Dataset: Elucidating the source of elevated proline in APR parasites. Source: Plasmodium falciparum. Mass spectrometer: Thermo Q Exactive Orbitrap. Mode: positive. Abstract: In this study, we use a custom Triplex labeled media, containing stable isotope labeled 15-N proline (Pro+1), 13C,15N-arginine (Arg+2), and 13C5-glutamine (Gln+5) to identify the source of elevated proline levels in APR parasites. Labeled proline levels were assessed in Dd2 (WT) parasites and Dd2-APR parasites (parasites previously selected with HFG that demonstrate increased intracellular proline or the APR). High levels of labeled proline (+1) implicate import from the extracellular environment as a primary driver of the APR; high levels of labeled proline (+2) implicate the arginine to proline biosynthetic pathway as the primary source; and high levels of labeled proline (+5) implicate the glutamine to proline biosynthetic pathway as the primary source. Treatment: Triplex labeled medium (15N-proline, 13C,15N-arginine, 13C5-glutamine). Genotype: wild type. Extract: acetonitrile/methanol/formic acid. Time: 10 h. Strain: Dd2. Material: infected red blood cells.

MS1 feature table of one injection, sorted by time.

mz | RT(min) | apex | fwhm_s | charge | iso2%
193.974 | 8.80 | 2.1e5 | 12 | - | -
118.065 | 8.81 | 1.2e6 | 2 | - | -
248.150 | 8.82 | 5.6e5 | 5 | - | -
220.935 | 8.84 | 2.0e5 | 18 | - | -
89.507 | 8.85 | 2.4e5 | 3 | - | -
121.966 | 8.86 | 1.4e6 | 3 | - | -
203.931 | 8.86 | 2.5e5 | 3 | - | -
121.967 | 8.88 | 6.1e5 | 1 | - | -
118.072 | 8.90 | 4.9e5 | 1 | - | -
118.099 | 8.90 | 3.0e5 | 2 | - | -
103.956 | 8.91 | 1.3e6 | 2 | - | -
172.957 | 8.91 | 1.2e6 | 2 | - | -
188.074 | 8.91 | 8.2e5 | 5 | 1 | -
123.965 | 8.91 | 7.7e5 | 4 | - | -
105.954 | 8.91 | 6.1e5 | 2 | - | -
309.138 | 8.91 | 5.9e5 | 5 | 1 | -
318.887 | 8.91 | 5.7e5 | 1 | - | -
131.930 | 8.91 | 5.6e5 | 2 | - | -
174.954 | 8.91 | 3.5e5 | 2 | - | -
99.512 | 8.91 | 3.4e5 | 1 | - | -
110.522 | 8.91 | 2.7e5 | 2 | - | -
277.861 | 8.91 | 2.2e5 | 1 | - | -
109.023 | 8.91 | 2.2e5 | 2 | - | -
149.941 | 8.91 | 2.0e5 | 2 | - | -
295.871 | 8.91 | 4.4e5 | 2 | - | -
77.038 | 8.92 | 3.7e5 | 11 | - | -
288.923 | 8.92 | 2.0e5 | 16 | - | -
97.514 | 8.92 | 1.9e5 | 4 | - | -
257.148 | 8.93 | 4.7e5 | 3 | - | -
156.042 | 8.94 | 9.5e5 | 6 | 1 | -
303.905 | 8.94 | 2.0e5 | 3 | - | -
328.916 | 8.96 | 1.3e6 | 3 | 1 | 13
121.966 | 8.96 | 1.3e6 | 3 | - | -
264.873 | 8.96 | 7.4e5 | 3 | - | -
318.793 | 8.96 | 5.4e5 | 3 | - | -
359.819 | 8.96 | 4.9e5 | 3 | 1 | 19
336.803 | 8.96 | 4.8e5 | 3 | 1 | 28
246.863 | 8.96 | 4.1e5 | 3 | - | -
464.723 | 8.96 | 3.2e5 | 2 | - | -
282.884 | 8.96 | 3.1e5 | 3 | - | -
